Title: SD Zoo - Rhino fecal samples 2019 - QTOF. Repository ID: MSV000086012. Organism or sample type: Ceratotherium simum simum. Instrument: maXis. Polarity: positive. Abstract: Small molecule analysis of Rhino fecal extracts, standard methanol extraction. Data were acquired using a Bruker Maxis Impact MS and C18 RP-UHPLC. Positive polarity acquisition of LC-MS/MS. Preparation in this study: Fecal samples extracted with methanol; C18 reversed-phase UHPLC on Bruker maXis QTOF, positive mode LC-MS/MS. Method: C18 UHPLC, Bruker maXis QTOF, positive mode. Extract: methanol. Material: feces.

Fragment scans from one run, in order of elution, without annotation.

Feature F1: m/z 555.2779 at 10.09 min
123.041|93%, 137.058|50%, 163.072|18%, 177.091|29%
179.067|19%, 181.085|51%, 193.083|23%, 195.098|35%
197.079|34%, 209.079|27%, 211.091|20%, 235.130|28%
237.109|48%, 251.128|35%, 252.268|39%, 255.120|18%
262.253|23%, 267.233|57%, 270.280|63%, 295.153|42%
307.154|18%, 309.128|18%, 311.147|25%, 518.493|27%
536.503|100%, 537.509|47%, 538.514|42%, 555.275|20%

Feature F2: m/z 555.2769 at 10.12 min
123.042|54%, 137.058|20%, 165.051|17%, 179.068|15%
179.102|19%, 181.083|41%, 193.085|20%, 195.098|28%
197.078|35%, 209.078|26%, 223.095|21%, 237.110|43%
251.127|20%, 252.268|47%, 253.105|16%, 253.216|20%
255.120|21%, 266.287|20%, 267.120|18%, 267.231|49%
270.278|37%, 284.292|25%, 295.149|16%, 520.512|15%
536.503|100%, 537.505|40%, 538.521|47%, 553.288|15%

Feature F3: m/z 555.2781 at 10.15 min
123.042|62%, 137.057|25%, 179.069|23%, 181.082|53%
195.101|25%, 197.078|28%, 209.079|24%, 223.094|26%
235.128|20%, 237.109|43%, 240.270|22%, 251.125|22%
252.268|39%, 253.217|27%, 266.286|36%, 267.120|19%
267.233|52%, 270.279|44%, 284.295|48%, 295.151|23%
311.145|24%, 325.162|20%, 520.509|22%, 536.504|100%
537.505|33%, 538.519|81%, 539.523|28%, 555.279|23%

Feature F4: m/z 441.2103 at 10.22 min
121.064|15%, 123.042|100%, 123.081|13%, 137.059|20%
165.052|14%, 177.090|20%, 179.066|18%, 179.105|16%
181.084|50%, 183.064|30%, 193.085|33%, 195.100|27%
197.079|33%, 209.078|36%, 223.095|26%, 235.130|26%
237.109|47%, 237.146|25%, 239.087|15%, 251.126|36%
253.105|13%, 255.121|32%, 267.119|21%, 293.137|14%
309.165|12%, 311.157|16%, 439.232|27%, 441.211|16%

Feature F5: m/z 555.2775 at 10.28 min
123.042|100%, 137.057|43%, 179.068|22%, 179.105|31%
181.084|63%, 183.060|22%, 193.084|23%, 195.098|36%
197.078|52%, 209.078|29%, 235.129|35%, 237.109|68%
251.125|29%, 255.121|33%, 256.265|27%, 264.269|77%
267.122|24%, 270.279|25%, 282.281|86%, 295.152|27%
300.292|53%, 309.165|22%, 313.165|25%, 325.160|27%
520.508|22%, 538.519|73%, 539.524|49%, 555.282|26%

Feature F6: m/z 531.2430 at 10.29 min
123.042|100%, 137.057|64%, 138.062|13%, 151.073|14%
165.052|21%, 179.069|15%, 181.084|38%, 193.084|18%
195.102|27%, 197.081|28%, 209.079|23%, 211.095|26%
221.115|19%, 223.095|17%, 237.111|21%, 249.110|15%
251.126|17%, 253.140|16%, 255.122|55%, 262.254|19%
267.121|20%, 271.118|20%, 311.148|23%, 325.161|19%
343.176|13%, 529.259|18%, 529.421|23%, 529.453|19%

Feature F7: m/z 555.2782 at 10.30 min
123.042|100%, 137.057|30%, 177.088|33%, 179.067|30%
179.105|27%, 181.083|79%, 193.085|44%, 195.099|48%
197.079|43%, 209.079|33%, 223.092|24%, 237.109|53%
251.127|43%, 252.268|36%, 253.105|35%, 255.119|49%
264.268|75%, 267.118|32%, 282.279|60%, 284.298|26%
295.151|39%, 300.291|44%, 309.169|32%, 311.144|33%
538.519|52%, 539.521|28%, 553.288|24%, 555.285|26%

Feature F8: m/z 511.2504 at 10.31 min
123.041|57%, 179.069|18%, 179.105|14%, 181.082|30%
193.083|27%, 195.099|18%, 197.080|17%, 209.078|37%
223.093|25%, 228.230|24%, 237.107|33%, 239.087|14%
251.125|17%, 252.268|15%, 256.263|21%, 266.284|26%
267.121|19%, 270.279|31%, 277.137|15%, 284.294|34%
295.153|17%, 309.168|14%, 325.162|17%, 494.495|100%
495.497|25%, 509.242|16%, 509.274|25%, 511.251|15%

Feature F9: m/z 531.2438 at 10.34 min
121.063|15%, 123.042|100%, 137.056|39%, 151.075|16%
179.068|27%, 181.082|41%, 183.064|17%, 193.083|24%
195.098|39%, 197.078|46%, 209.076|33%, 211.095|33%
237.108|20%, 251.125|35%, 255.119|50%, 267.122|25%
269.134|24%, 271.114|18%, 283.113|16%, 295.154|17%
325.163|24%, 329.156|25%, 339.176|20%, 343.174|15%
529.263|26%, 529.387|15%, 529.428|23%, 529.456|26%

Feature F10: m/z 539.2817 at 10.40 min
123.042|100%, 137.057|24%, 179.068|31%, 181.081|48%
183.064|28%, 193.083|37%, 195.098|35%, 197.079|28%
209.079|64%, 221.114|41%, 223.093|43%, 235.129|31%
237.110|52%, 251.124|35%, 253.107|38%, 256.266|23%
262.252|68%, 267.121|27%, 277.140|28%, 279.158|22%
281.136|24%, 282.279|22%, 293.134|23%, 295.150|44%
311.144|26%, 537.270|54%, 537.294|54%, 539.281|36%

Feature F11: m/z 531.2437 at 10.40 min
123.041|100%, 137.058|68%, 153.054|17%, 165.053|24%
177.087|18%, 179.070|28%, 181.083|45%, 183.062|30%
193.084|36%, 195.100|45%, 197.078|53%, 209.078|36%
211.093|29%, 223.093|26%, 237.111|25%, 251.089|18%
251.126|38%, 253.103|17%, 255.121|78%, 267.122|29%
269.138|17%, 271.113|18%, 311.147|17%, 325.160|20%
329.156|24%, 529.262|38%, 529.380|18%, 529.448|31%

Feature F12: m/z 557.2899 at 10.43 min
121.061|28%, 123.042|100%, 137.057|57%, 165.053|23%
179.067|31%, 179.103|33%, 181.083|62%, 183.063|24%
193.084|26%, 195.099|46%, 197.079|41%, 209.077|43%
223.093|30%, 237.111|68%, 239.124|26%, 251.125|48%
255.120|62%, 267.121|33%, 293.136|23%, 293.171|22%
295.151|40%, 309.129|23%, 311.145|37%, 313.162|31%
329.159|37%, 369.183|32%, 555.274|24%, 557.296|34%

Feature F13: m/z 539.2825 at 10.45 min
123.042|100%, 137.056|29%, 165.050|28%, 177.088|33%
179.107|23%, 181.083|58%, 193.084|35%, 195.098|50%
197.078|35%, 207.098|23%, 209.079|43%, 221.115|25%
223.093|42%, 235.129|36%, 237.108|54%, 249.109|22%
251.125|32%, 255.118|24%, 262.253|30%, 277.140|34%
281.135|33%, 293.137|22%, 293.174|21%, 295.151|45%
351.177|33%, 537.272|48%, 537.337|38%, 539.285|41%

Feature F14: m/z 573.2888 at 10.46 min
121.063|20%, 123.042|80%, 137.057|65%, 181.083|82%
193.083|23%, 195.099|34%, 197.078|54%, 209.078|29%
211.094|20%, 221.114|27%, 223.092|23%, 235.132|29%
237.109|52%, 239.089|21%, 251.126|26%, 253.141|23%
255.120|52%, 267.121|21%, 269.137|24%, 295.149|36%
311.147|33%, 313.161|40%, 329.157|52%, 552.535|28%
553.541|23%, 571.308|30%, 571.505|100%, 573.297|28%

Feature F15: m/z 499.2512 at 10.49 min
121.062|18%, 123.042|100%, 137.057|27%, 163.076|13%
165.053|16%, 177.087|27%, 179.066|21%, 179.105|17%
181.084|56%, 183.065|16%, 193.085|19%, 195.099|41%
197.077|30%, 209.078|24%, 211.092|16%, 223.094|28%
235.132|23%, 237.111|37%, 251.125|28%, 253.103|13%
255.120|48%, 267.119|16%, 295.151|30%, 309.167|15%
313.162|14%, 369.188|18%, 497.268|19%, 499.254|27%

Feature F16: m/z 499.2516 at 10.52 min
121.062|23%, 123.042|100%, 137.058|39%, 163.072|16%
165.054|19%, 177.088|17%, 179.069|25%, 179.103|22%
181.083|56%, 183.065|17%, 193.083|32%, 195.099|35%
197.079|40%, 209.080|28%, 211.094|20%, 223.094|24%
235.131|30%, 237.110|61%, 239.122|17%, 253.141|16%
255.120|44%, 267.118|16%, 277.140|17%, 283.115|17%
295.150|24%, 309.169|25%, 311.150|16%, 497.269|18%

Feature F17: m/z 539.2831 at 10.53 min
123.042|94%, 137.058|27%, 163.074|23%, 177.088|40%
179.067|31%, 179.103|30%, 181.083|100%, 193.084|29%
195.099|50%, 197.076|37%, 209.077|30%, 223.094|41%
235.098|24%, 235.131|44%, 237.110|84%, 251.124|38%
253.142|25%, 255.121|30%, 277.141|23%, 279.156|24%
293.138|33%, 293.170|23%, 295.114|23%, 295.153|43%
309.170|25%, 311.148|23%, 351.183|30%, 537.269|29%

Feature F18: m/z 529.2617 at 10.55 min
121.063|21%, 123.041|100%, 137.058|38%, 179.070|21%
181.084|50%, 193.082|30%, 195.099|27%, 197.079|39%
207.101|30%, 209.077|53%, 211.094|22%, 223.095|31%
237.111|21%, 242.249|38%, 251.125|24%, 253.106|20%
255.121|41%, 256.263|19%, 266.284|32%, 267.120|39%
270.279|20%, 271.116|19%, 284.295|45%, 339.183|20%
508.509|79%, 509.513|40%, 527.283|20%, 529.266|22%

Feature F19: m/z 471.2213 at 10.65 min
123.042|92%, 137.058|45%, 165.050|29%, 165.089|23%
179.068|16%, 179.106|14%, 181.084|44%, 183.064|27%
193.083|34%, 195.100|27%, 197.080|32%, 207.099|38%
209.079|100%, 211.094|19%, 223.094|47%, 235.130|19%
237.109|40%, 239.086|19%, 251.128|16%, 255.122|25%
267.118|19%, 281.136|28%, 283.116|24%, 295.150|17%
325.159|24%, 341.159|22%, 469.251|33%, 471.216|15%

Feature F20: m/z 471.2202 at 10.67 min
121.062|19%, 123.042|100%, 137.057|17%, 165.050|17%
179.068|16%, 181.082|53%, 183.064|19%, 191.068|16%
193.083|41%, 195.098|25%, 197.077|30%, 209.078|89%
221.116|17%, 223.094|47%, 235.132|17%, 237.107|28%
238.112|15%, 251.125|17%, 253.137|16%, 255.119|52%
265.142|16%, 267.121|36%, 279.122|15%, 281.139|23%
283.117|17%, 469.242|31%, 469.307|18%, 471.227|15%

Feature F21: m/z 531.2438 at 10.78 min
123.043|100%, 137.057|50%, 179.070|18%, 181.083|43%
183.064|25%, 193.082|20%, 195.097|23%, 197.079|54%
207.098|13%, 209.078|39%, 211.095|32%, 223.094|12%
237.109|23%, 251.125|15%, 253.140|13%, 255.122|40%
267.121|30%, 269.135|13%, 271.113|16%, 311.146|13%
325.159|20%, 329.157|13%, 339.180|15%, 343.173|13%
403.192|13%, 529.267|19%, 529.414|32%, 529.461|14%

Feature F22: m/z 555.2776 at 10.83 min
121.061|21%, 123.041|100%, 137.056|43%, 165.053|19%
177.088|20%, 179.068|22%, 181.083|62%, 183.061|17%
193.084|19%, 195.098|39%, 197.079|32%, 209.079|46%
221.116|17%, 223.092|24%, 235.130|20%, 237.110|58%
251.127|26%, 253.104|26%, 253.141|29%, 255.120|25%
267.121|26%, 293.135|22%, 295.152|28%, 309.170|19%
311.146|36%, 323.150|17%, 553.290|24%, 555.275|22%

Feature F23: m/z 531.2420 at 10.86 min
121.062|27%, 123.042|100%, 137.057|47%, 179.068|35%
181.085|78%, 183.062|37%, 193.083|37%, 195.099|27%
197.079|92%, 207.100|20%, 209.078|54%, 211.095|35%
221.118|17%, 223.095|26%, 237.108|34%, 239.124|17%
251.126|19%, 255.120|80%, 267.118|28%, 269.135|27%
271.115|19%, 283.115|18%, 325.161|18%, 329.156|20%
341.156|19%, 529.261|41%, 529.353|18%, 529.420|41%

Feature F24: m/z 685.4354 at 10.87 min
123.041|5%, 137.056|3%, 179.069|2%, 181.083|4%
195.097|2%, 197.077|2%, 209.077|3%, 211.092|2%
221.113|1%, 223.095|2%, 237.109|3%, 251.125|1%
253.140|2%, 255.120|2%, 267.119|1%, 295.151|1%
311.146|2%, 313.162|2%, 323.146|2%, 325.161|1%
329.155|2%, 343.171|1%, 367.172|2%, 369.189|2%
381.193|1%, 385.184|2%, 683.360|1%, 685.436|100%

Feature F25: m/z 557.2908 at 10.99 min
121.063|16%, 123.042|100%, 137.057|42%, 177.089|16%
179.069|17%, 181.085|67%, 182.086|16%, 183.063|25%
193.082|16%, 195.100|42%, 197.077|26%, 209.080|27%
211.093|19%, 223.095|19%, 235.131|26%, 237.110|60%
251.127|24%, 253.104|24%, 255.118|30%, 267.122|19%
269.137|15%, 283.116|21%, 295.153|35%, 309.169|17%
311.147|33%, 427.232|16%, 555.283|22%, 557.288|25%

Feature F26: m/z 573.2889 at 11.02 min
123.043|100%, 137.058|66%, 139.075|24%, 181.084|89%
183.064|34%, 193.083|28%, 195.101|70%, 197.079|60%
209.079|40%, 211.093|34%, 221.114|31%, 223.097|27%
235.130|22%, 237.110|46%, 239.126|24%, 251.125|26%
253.105|33%, 253.141|39%, 255.121|76%, 267.121|31%
295.151|44%, 311.147|28%, 313.165|31%, 325.159|24%
329.157|47%, 571.280|29%, 571.305|29%, 573.289|33%

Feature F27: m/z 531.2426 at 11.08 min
121.065|13%, 123.042|100%, 137.058|40%, 138.062|13%
179.068|12%, 179.104|11%, 181.082|32%, 183.062|16%
193.084|24%, 195.099|31%, 197.079|40%, 209.079|32%
211.093|28%, 221.116|16%, 235.129|13%, 237.109|19%
251.126|17%, 255.121|56%, 267.122|18%, 269.136|13%
271.116|16%, 295.151|11%, 311.146|22%, 399.198|15%
403.197|16%, 529.260|26%, 529.416|22%, 529.462|12%

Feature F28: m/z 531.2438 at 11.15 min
121.063|17%, 123.042|100%, 137.057|38%, 179.067|21%
181.084|49%, 183.063|19%, 193.083|27%, 195.098|27%
197.079|40%, 209.079|35%, 211.094|26%, 223.093|17%
237.110|22%, 251.125|16%, 253.104|17%, 255.121|49%
267.121|25%, 269.137|14%, 271.117|16%, 283.116|14%
295.153|16%, 309.171|14%, 311.143|14%, 325.163|16%
403.196|13%, 529.270|28%, 529.357|14%, 529.421|23%

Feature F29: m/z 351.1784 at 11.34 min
123.042|28%, 149.059|12%, 179.067|18%, 179.103|12%
181.083|47%, 193.083|26%, 197.077|11%, 209.078|15%
221.115|15%, 223.094|49%, 233.119|12%, 235.094|62%
235.131|16%, 237.112|30%, 249.111|18%, 251.125|12%
265.141|14%, 279.123|16%, 291.122|13%, 291.158|38%
293.135|100%, 293.171|15%, 294.140|18%, 295.151|17%
349.121|12%, 349.171|41%, 349.198|53%, 351.175|74%

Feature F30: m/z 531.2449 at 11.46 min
121.062|18%, 123.042|100%, 137.058|52%, 139.073|19%
179.068|24%, 181.084|67%, 183.063|23%, 193.085|28%
195.100|23%, 197.078|59%, 209.079|36%, 211.094|45%
223.094|23%, 235.131|17%, 237.109|37%, 251.088|15%
251.127|29%, 255.121|87%, 267.122|40%, 269.135|18%
271.119|28%, 295.152|18%, 325.168|16%, 329.156|22%
343.175|17%, 529.268|22%, 529.422|30%, 529.460|24%

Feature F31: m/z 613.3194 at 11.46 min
123.042|88%, 137.057|74%, 164.081|22%, 177.088|28%
179.068|23%, 179.104|21%, 181.084|100%, 183.062|22%
193.083|22%, 195.099|29%, 197.080|29%, 209.077|31%
211.093|26%, 221.114|26%, 223.094|49%, 235.130|26%
237.111|58%, 253.105|29%, 255.119|56%, 293.137|25%
295.153|57%, 311.147|35%, 313.166|29%, 323.148|21%
329.156|56%, 611.299|30%, 611.343|32%, 613.321|35%

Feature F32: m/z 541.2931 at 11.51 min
121.063|21%, 123.042|100%, 137.057|36%, 165.052|27%
177.091|22%, 179.067|32%, 179.104|20%, 181.084|89%
193.083|31%, 195.099|50%, 197.079|56%, 209.079|46%
221.115|24%, 223.094|45%, 235.131|30%, 237.110|53%
251.126|29%, 253.142|21%, 255.119|24%, 267.125|23%
282.279|23%, 293.138|31%, 293.174|28%, 295.151|43%
353.195|22%, 539.279|30%, 539.315|26%, 541.297|36%

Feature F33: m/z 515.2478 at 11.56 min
121.062|20%, 123.042|100%, 137.058|43%, 165.052|32%
177.089|22%, 179.068|19%, 181.082|56%, 183.061|29%
193.084|30%, 195.099|68%, 197.078|50%, 209.078|46%
211.093|28%, 223.096|21%, 237.109|64%, 239.089|21%
251.128|29%, 253.102|22%, 253.142|21%, 255.120|62%
267.121|41%, 269.138|27%, 271.113|21%, 311.146|19%
325.166|22%, 383.202|26%, 513.268|28%, 515.250|19%

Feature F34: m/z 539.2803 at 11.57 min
123.042|100%, 137.058|49%, 179.069|33%, 181.084|71%
193.083|48%, 195.097|28%, 197.079|34%, 209.079|42%
223.095|53%, 235.129|28%, 237.111|73%, 249.110|22%
251.127|35%, 253.141|20%, 277.141|23%, 279.120|24%
282.279|74%, 293.136|37%, 293.175|41%, 295.151|40%
307.152|22%, 309.170|22%, 349.196|23%, 351.176|22%
409.217|21%, 537.294|35%, 537.338|28%, 539.285|44%

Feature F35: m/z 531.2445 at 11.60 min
121.062|15%, 123.042|100%, 137.057|50%, 165.053|14%
179.068|34%, 181.084|60%, 183.063|22%, 193.083|21%
195.100|23%, 197.079|62%, 207.099|15%, 209.079|29%
211.095|32%, 223.094|18%, 237.111|23%, 251.091|13%
251.127|17%, 253.105|19%, 253.141|13%, 255.121|78%
267.118|23%, 269.135|11%, 283.114|13%, 295.152|12%
297.128|11%, 329.160|19%, 529.266|32%, 529.417|27%

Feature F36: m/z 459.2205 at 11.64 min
121.062|23%, 123.042|100%, 125.021|14%, 137.058|60%
138.063|12%, 164.081|15%, 165.052|32%, 179.068|32%
181.083|49%, 183.064|66%, 193.083|21%, 195.100|29%
197.079|50%, 209.080|19%, 211.093|17%, 237.109|31%
237.149|12%, 239.124|14%, 251.125|19%, 255.121|97%
267.120|14%, 269.137|58%, 270.136|15%, 283.114|13%
329.156|34%, 457.241|22%, 457.359|14%, 459.221|14%

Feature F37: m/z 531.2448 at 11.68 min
121.063|29%, 123.042|100%, 137.058|60%, 165.054|24%
179.068|36%, 181.085|55%, 183.064|25%, 193.084|32%
195.100|30%, 197.079|61%, 209.078|48%, 211.093|26%
221.116|22%, 223.095|22%, 237.111|28%, 251.126|32%
253.104|18%, 255.120|64%, 269.134|27%, 271.117|22%
283.121|18%, 293.139|18%, 295.151|18%, 311.149|20%
325.161|19%, 329.154|17%, 529.284|19%, 529.422|33%

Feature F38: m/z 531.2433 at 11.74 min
121.062|21%, 123.043|100%, 137.057|63%, 165.054|20%
179.067|16%, 179.104|17%, 181.082|46%, 183.062|22%
193.084|31%, 195.099|41%, 197.080|65%, 209.078|38%
211.094|43%, 221.116|23%, 223.095|20%, 237.109|26%
251.123|17%, 253.104|18%, 255.119|54%, 267.120|20%
269.136|20%, 283.114|17%, 295.152|18%, 323.148|15%
329.156|17%, 529.273|32%, 529.413|37%, 529.454|21%

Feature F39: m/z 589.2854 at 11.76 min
123.042|100%, 137.058|41%, 165.052|18%, 177.086|14%
179.067|27%, 181.083|58%, 183.061|21%, 193.081|19%
195.097|24%, 197.079|30%, 209.077|25%, 211.094|30%
223.093|15%, 237.110|39%, 239.126|18%, 251.125|21%
253.101|13%, 253.143|13%, 255.120|44%, 269.138|17%
295.156|16%, 311.145|14%, 313.164|13%, 325.161|17%
329.158|55%, 587.306|16%, 587.410|20%, 587.481|17%

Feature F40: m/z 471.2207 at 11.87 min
121.063|23%, 123.042|100%, 137.058|37%, 139.072|14%
165.053|21%, 181.083|49%, 183.063|31%, 193.082|22%
195.100|14%, 197.078|60%, 207.098|18%, 209.078|66%
211.094|17%, 221.114|29%, 223.095|46%, 253.139|17%
255.119|32%, 267.120|57%, 281.098|14%, 281.133|25%
283.116|14%, 295.149|16%, 311.148|18%, 341.156|15%
469.245|25%, 469.272|24%, 469.319|19%, 471.219|19%

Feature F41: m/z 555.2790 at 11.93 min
123.042|100%, 137.057|36%, 163.072|24%, 165.050|18%
177.089|29%, 179.070|27%, 179.104|23%, 181.083|56%
193.084|34%, 195.101|51%, 197.079|42%, 209.078|38%
223.094|43%, 235.130|28%, 237.110|37%, 239.090|23%
251.127|32%, 253.102|21%, 253.141|26%, 255.122|34%
267.120|33%, 293.139|31%, 295.153|44%, 309.169|21%
311.144|25%, 313.162|18%, 367.210|19%, 553.293|37%

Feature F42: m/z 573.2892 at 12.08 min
121.065|100%, 122.069|10%, 123.043|31%, 137.057|16%
138.091|30%, 139.072|9%, 177.090|11%, 181.084|23%
183.062|15%, 193.084|12%, 195.101|19%, 197.078|23%
209.078|12%, 211.094|13%, 223.095|9%, 237.110|16%
251.125|8%, 253.105|8%, 253.141|15%, 255.121|22%
269.137|10%, 295.150|11%, 309.166|9%, 311.147|16%
313.160|9%, 329.159|16%, 570.300|9%, 571.305|10%

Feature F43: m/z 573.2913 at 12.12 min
121.065|100%, 122.069|10%, 123.041|29%, 137.057|23%
138.091|32%, 179.067|9%, 181.082|24%, 183.062|10%
195.100|11%, 197.077|24%, 209.080|16%, 211.095|9%
223.095|10%, 235.131|10%, 237.107|9%, 251.123|9%
253.106|12%, 253.143|14%, 255.120|32%, 267.123|15%
295.150|10%, 309.167|8%, 311.145|8%, 313.164|10%
327.143|9%, 329.161|14%, 571.309|17%, 573.287|10%
